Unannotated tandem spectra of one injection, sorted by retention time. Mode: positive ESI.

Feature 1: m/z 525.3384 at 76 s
mass:110.0692, intensity:19
mass:136.0724, intensity:12
mass:147.1142, intensity:12
mass:157.1326, intensity:21
mass:172.0232, intensity:12
mass:203.1018, intensity:13
mass:227.1178, intensity:22
mass:234.1234, intensity:18
mass:244.1649, intensity:65
mass:245.1659, intensity:16
mass:340.2023, intensity:20
mass:341.2183, intensity:100
mass:342.2180, intensity:20
mass:343.2181, intensity:17

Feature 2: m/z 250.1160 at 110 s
mass:103.0517, intensity:26
mass:114.9629, intensity:15
mass:117.0634, intensity:12
mass:118.0635, intensity:13
mass:120.0799, intensity:100
mass:125.0323, intensity:15
mass:125.0679, intensity:16
mass:126.0904, intensity:16
mass:135.0630, intensity:16
mass:177.1402, intensity:15
mass:178.1439, intensity:13
mass:203.0734, intensity:14
mass:221.0970, intensity:18
mass:235.0802, intensity:14

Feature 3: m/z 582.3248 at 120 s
mass:86.1006, intensity:27
mass:129.1011, intensity:100
mass:133.0647, intensity:18
mass:156.0761, intensity:18
mass:189.0904, intensity:21
mass:215.1347, intensity:52
mass:231.0998, intensity:18
mass:240.0442, intensity:20
mass:251.1311, intensity:19
mass:343.2322, intensity:35
mass:344.1778, intensity:22
mass:356.1371, intensity:18
mass:384.2216, intensity:19
mass:582.3222, intensity:31

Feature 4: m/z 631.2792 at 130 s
mass:146.0569, intensity:19
mass:158.1165, intensity:14
mass:166.0540, intensity:25
mass:199.0649, intensity:14
mass:227.0933, intensity:14
mass:244.1258, intensity:26
mass:263.1039, intensity:100
mass:276.1722, intensity:14
mass:303.1197, intensity:17
mass:330.1355, intensity:19
mass:369.1946, intensity:21
mass:466.2271, intensity:14
mass:518.1134, intensity:17
mass:631.2724, intensity:24

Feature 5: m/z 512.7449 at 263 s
mass:120.0815, intensity:32
mass:201.1291, intensity:24
mass:215.1358, intensity:19
mass:229.1533, intensity:54
mass:235.1371, intensity:21
mass:283.1286, intensity:20
mass:305.1273, intensity:19
mass:381.6826, intensity:27
mass:441.2180, intensity:34
mass:442.2145, intensity:22
mass:463.2036, intensity:21
mass:464.7197, intensity:18
mass:465.7255, intensity:19
mass:512.7432, intensity:100

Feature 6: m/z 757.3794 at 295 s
mass:194.8610, intensity:17
mass:199.1075, intensity:29
mass:210.1141, intensity:26
mass:215.1405, intensity:26
mass:228.1076, intensity:31
mass:230.1086, intensity:29
mass:263.1614, intensity:18
mass:267.1339, intensity:50
mass:344.1825, intensity:100
mass:345.1888, intensity:24
mass:422.2590, intensity:17
mass:473.2383, intensity:18
mass:596.2387, intensity:17
mass:754.4959, intensity:19

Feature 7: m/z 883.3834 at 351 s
mass:148.0315, intensity:10
mass:151.0801, intensity:9
mass:177.0659, intensity:8
mass:179.0182, intensity:9
mass:299.1325, intensity:9
mass:305.3012, intensity:11
mass:396.0167, intensity:8
mass:415.2578, intensity:10
mass:453.1874, intensity:100
mass:454.1902, intensity:32
mass:604.9982, intensity:8
mass:660.9971, intensity:8
mass:675.7676, intensity:8
mass:879.0737, intensity:10

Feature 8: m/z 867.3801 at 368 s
mass:272.2981, intensity:3
mass:274.0560, intensity:3
mass:363.7217, intensity:3
mass:437.1944, intensity:12
mass:438.1972, intensity:3
mass:452.2046, intensity:3
mass:453.1674, intensity:100
mass:453.2182, intensity:10
mass:454.1695, intensity:31
mass:454.2473, intensity:3
mass:455.1696, intensity:18
mass:456.1738, intensity:4

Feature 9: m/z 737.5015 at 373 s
mass:117.0937, intensity:11
mass:163.1532, intensity:15
mass:220.0846, intensity:13
mass:232.9548, intensity:12
mass:253.2147, intensity:13
mass:347.1347, intensity:13
mass:408.2951, intensity:13
mass:437.1974, intensity:40
mass:438.1950, intensity:21
mass:441.2549, intensity:13
mass:526.0635, intensity:12
mass:577.1373, intensity:13
mass:597.0347, intensity:13
mass:737.5010, intensity:100

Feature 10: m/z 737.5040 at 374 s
mass:97.1003, intensity:10
mass:117.0892, intensity:12
mass:130.1043, intensity:13
mass:147.1137, intensity:10
mass:242.1894, intensity:11
mass:247.0897, intensity:13
mass:319.2039, intensity:12
mass:333.1914, intensity:10
mass:410.0358, intensity:12
mass:437.1945, intensity:44
mass:462.2484, intensity:10
mass:534.9227, intensity:12
mass:616.3207, intensity:10
mass:737.5068, intensity:100

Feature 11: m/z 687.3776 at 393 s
mass:173.1233, intensity:8
mass:283.2150, intensity:13
mass:332.3658, intensity:8
mass:335.0604, intensity:10
mass:335.1513, intensity:29
mass:336.1586, intensity:20
mass:337.1615, intensity:10
mass:353.1636, intensity:28
mass:409.1894, intensity:100
mass:410.1951, intensity:38
mass:455.6617, intensity:8
mass:595.3360, intensity:12
mass:596.3308, intensity:10
mass:685.4416, intensity:8

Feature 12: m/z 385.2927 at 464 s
mass:99.1306, intensity:6
mass:124.1317, intensity:9
mass:130.9994, intensity:7
mass:135.0669, intensity:14
mass:169.9802, intensity:9
mass:174.9140, intensity:7
mass:239.1490, intensity:10
mass:293.0506, intensity:6
mass:296.9362, intensity:7
mass:324.3240, intensity:16
mass:325.3269, intensity:8
mass:342.2005, intensity:6
mass:382.3927, intensity:8
mass:385.2906, intensity:100

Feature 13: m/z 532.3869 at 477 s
mass:99.0810, intensity:62
mass:117.0873, intensity:71
mass:139.1145, intensity:89
mass:252.1877, intensity:70
mass:263.1130, intensity:74
mass:289.2210, intensity:76
mass:298.9675, intensity:90
mass:367.2562, intensity:65
mass:400.2730, intensity:62
mass:411.2973, intensity:81
mass:440.5204, intensity:82
mass:484.3565, intensity:69
mass:529.3063, intensity:63
mass:532.3872, intensity:100

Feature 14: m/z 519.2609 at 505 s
mass:153.1248, intensity:9
mass:157.0786, intensity:9
mass:177.0871, intensity:13
mass:188.9456, intensity:10
mass:217.1248, intensity:10
mass:309.1165, intensity:16
mass:309.2074, intensity:12
mass:317.2360, intensity:14
mass:321.1143, intensity:10
mass:364.1766, intensity:16
mass:369.1557, intensity:11
mass:516.3556, intensity:10
mass:517.3623, intensity:24
mass:519.2584, intensity:100

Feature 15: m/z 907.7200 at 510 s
mass:142.9411, intensity:15
mass:175.0927, intensity:11
mass:242.2818, intensity:12
mass:244.2295, intensity:13
mass:256.2605, intensity:14
mass:256.9611, intensity:13
mass:336.7901, intensity:13
mass:418.8911, intensity:12
mass:465.3535, intensity:100
mass:465.4341, intensity:12
mass:466.3570, intensity:58
mass:605.1053, intensity:14
mass:646.3539, intensity:11
mass:703.8875, intensity:11

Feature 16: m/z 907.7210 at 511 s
mass:165.9940, intensity:10
mass:216.9400, intensity:11
mass:242.2859, intensity:10
mass:354.9710, intensity:10
mass:429.8494, intensity:9
mass:465.2365, intensity:12
mass:465.3542, intensity:100
mass:465.4158, intensity:10
mass:466.3567, intensity:14
mass:551.3273, intensity:10
mass:608.3662, intensity:10
mass:663.4672, intensity:17
mass:765.0439, intensity:9
mass:889.1626, intensity:9

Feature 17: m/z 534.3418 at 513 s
mass:177.1107, intensity:15
mass:252.0990, intensity:13
mass:261.0368, intensity:13
mass:311.2975, intensity:17
mass:366.1494, intensity:18
mass:405.3554, intensity:12
mass:419.9004, intensity:16
mass:422.2117, intensity:38
mass:423.2208, intensity:17
mass:475.2706, intensity:12
mass:492.5540, intensity:13
mass:497.2720, intensity:12
mass:532.4041, intensity:20
mass:534.3401, intensity:100

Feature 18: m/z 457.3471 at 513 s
mass:107.0903, intensity:9
mass:123.1170, intensity:13
mass:142.9410, intensity:11
mass:159.1080, intensity:11
mass:171.1040, intensity:8
mass:215.0497, intensity:8
mass:232.2330, intensity:8
mass:251.0427, intensity:8
mass:272.1337, intensity:11
mass:295.2235, intensity:10
mass:313.2719, intensity:13
mass:330.9273, intensity:11
mass:406.0802, intensity:9
mass:457.3481, intensity:100

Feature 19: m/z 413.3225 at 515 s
mass:105.0675, intensity:10
mass:135.0043, intensity:8
mass:167.1152, intensity:8
mass:225.1833, intensity:8
mass:233.1489, intensity:8
mass:285.0269, intensity:8
mass:292.0539, intensity:12
mass:299.2491, intensity:7
mass:325.9018, intensity:7
mass:330.8189, intensity:7
mass:356.2270, intensity:7
mass:369.1173, intensity:8
mass:410.3459, intensity:8
mass:413.3234, intensity:100

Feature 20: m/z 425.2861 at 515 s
mass:107.0842, intensity:6
mass:109.1013, intensity:4
mass:111.0871, intensity:5
mass:114.1013, intensity:5
mass:130.0839, intensity:6
mass:144.0126, intensity:5
mass:161.0523, intensity:4
mass:189.0138, intensity:4
mass:204.0719, intensity:5
mass:273.8582, intensity:5
mass:299.2560, intensity:5
mass:311.2836, intensity:5
mass:313.2720, intensity:4
mass:425.2868, intensity:100

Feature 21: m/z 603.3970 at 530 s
mass:144.0792, intensity:13
mass:149.0998, intensity:17
mass:165.0885, intensity:14
mass:222.0942, intensity:18
mass:223.1383, intensity:17
mass:247.1238, intensity:15
mass:279.2000, intensity:13
mass:405.2431, intensity:13
mass:431.2516, intensity:20
mass:465.3579, intensity:14
mass:491.2487, intensity:13
mass:543.3733, intensity:26
mass:601.4000, intensity:13
mass:603.3991, intensity:100

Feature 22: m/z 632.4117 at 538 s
mass:98.0585, intensity:10
mass:133.0847, intensity:12
mass:189.0902, intensity:10
mass:275.0864, intensity:11
mass:308.1540, intensity:10
mass:313.1978, intensity:18
mass:341.8063, intensity:12
mass:402.2752, intensity:11
mass:460.2657, intensity:19
mass:520.2835, intensity:29
mass:521.2976, intensity:15
mass:572.3893, intensity:25
mass:630.3884, intensity:15
mass:632.4138, intensity:100

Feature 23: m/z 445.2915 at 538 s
mass:84.0816, intensity:10
mass:88.0949, intensity:12
mass:103.0355, intensity:11
mass:153.1262, intensity:12
mass:181.1173, intensity:10
mass:215.1487, intensity:11
mass:313.1415, intensity:11
mass:313.1942, intensity:12
mass:333.1656, intensity:20
mass:341.1928, intensity:13
mass:389.2202, intensity:36
mass:399.2292, intensity:10
mass:443.3503, intensity:10
mass:445.2915, intensity:100

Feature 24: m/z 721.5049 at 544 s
mass:176.0599, intensity:14
mass:184.8877, intensity:14
mass:231.0984, intensity:14
mass:244.1610, intensity:14
mass:256.2604, intensity:15
mass:284.8053, intensity:15
mass:337.1064, intensity:24
mass:496.2850, intensity:20
mass:551.3248, intensity:48
mass:607.3937, intensity:22
mass:608.3998, intensity:14
mass:663.4479, intensity:20
mass:664.4503, intensity:14
mass:685.4330, intensity:100

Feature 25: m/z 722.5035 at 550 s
mass:142.1225, intensity:7
mass:203.1136, intensity:7
mass:549.4072, intensity:7
mass:551.3315, intensity:18
mass:551.4285, intensity:8
mass:551.4874, intensity:7
mass:608.3867, intensity:13
mass:609.4099, intensity:7
mass:663.4600, intensity:7
mass:682.9032, intensity:7
mass:685.4356, intensity:100
mass:686.4443, intensity:36
mass:703.4352, intensity:8
mass:720.5126, intensity:6

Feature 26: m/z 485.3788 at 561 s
mass:130.1542, intensity:13
mass:151.0751, intensity:14
mass:162.0505, intensity:14
mass:162.0783, intensity:10
mass:173.0417, intensity:10
mass:176.0726, intensity:13
mass:202.9660, intensity:11
mass:209.1468, intensity:12
mass:244.2171, intensity:12
mass:277.1679, intensity:10
mass:282.1980, intensity:11
mass:415.3588, intensity:10
mass:469.4312, intensity:11
mass:485.3817, intensity:100

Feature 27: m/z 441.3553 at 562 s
mass:109.1140, intensity:11
mass:135.0046, intensity:9
mass:159.1159, intensity:7
mass:181.9025, intensity:8
mass:187.1140, intensity:9
mass:225.1926, intensity:8
mass:301.1109, intensity:9
mass:328.1945, intensity:8
mass:329.1923, intensity:11
mass:345.1637, intensity:9
mass:372.3101, intensity:7
mass:399.2286, intensity:9
mass:439.3313, intensity:7
mass:441.3554, intensity:100

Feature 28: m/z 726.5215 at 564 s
mass:157.1010, intensity:3
mass:186.1212, intensity:3
mass:685.4353, intensity:100
mass:686.4393, intensity:58
mass:687.4422, intensity:13

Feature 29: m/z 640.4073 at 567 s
mass:87.0427, intensity:20
mass:145.0867, intensity:19
mass:161.0825, intensity:20
mass:182.8981, intensity:18
mass:200.1210, intensity:30
mass:203.1243, intensity:35
mass:209.1207, intensity:20
mass:215.1371, intensity:18
mass:279.0905, intensity:19
mass:414.8318, intensity:26
mass:473.2892, intensity:20
mass:597.5391, intensity:21
mass:637.4017, intensity:23
mass:640.4066, intensity:100

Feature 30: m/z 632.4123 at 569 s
mass:87.0425, intensity:19
mass:132.1006, intensity:10
mass:161.0549, intensity:10
mass:211.0984, intensity:19
mass:234.1548, intensity:10
mass:235.1780, intensity:11
mass:293.1711, intensity:24
mass:306.1457, intensity:12
mass:308.1445, intensity:16
mass:459.2787, intensity:12
mass:516.3265, intensity:12
mass:572.3883, intensity:20
mass:630.4017, intensity:22
mass:632.4136, intensity:100

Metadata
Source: Pseudomonas aeruginosa
Instrument: maXis
Study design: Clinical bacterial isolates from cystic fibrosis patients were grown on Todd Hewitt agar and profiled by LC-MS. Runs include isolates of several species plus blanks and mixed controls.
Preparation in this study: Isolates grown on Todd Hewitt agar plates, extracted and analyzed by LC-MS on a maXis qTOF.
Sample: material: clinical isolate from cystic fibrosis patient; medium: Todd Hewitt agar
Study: CF Strains Todd Hewitt Agar
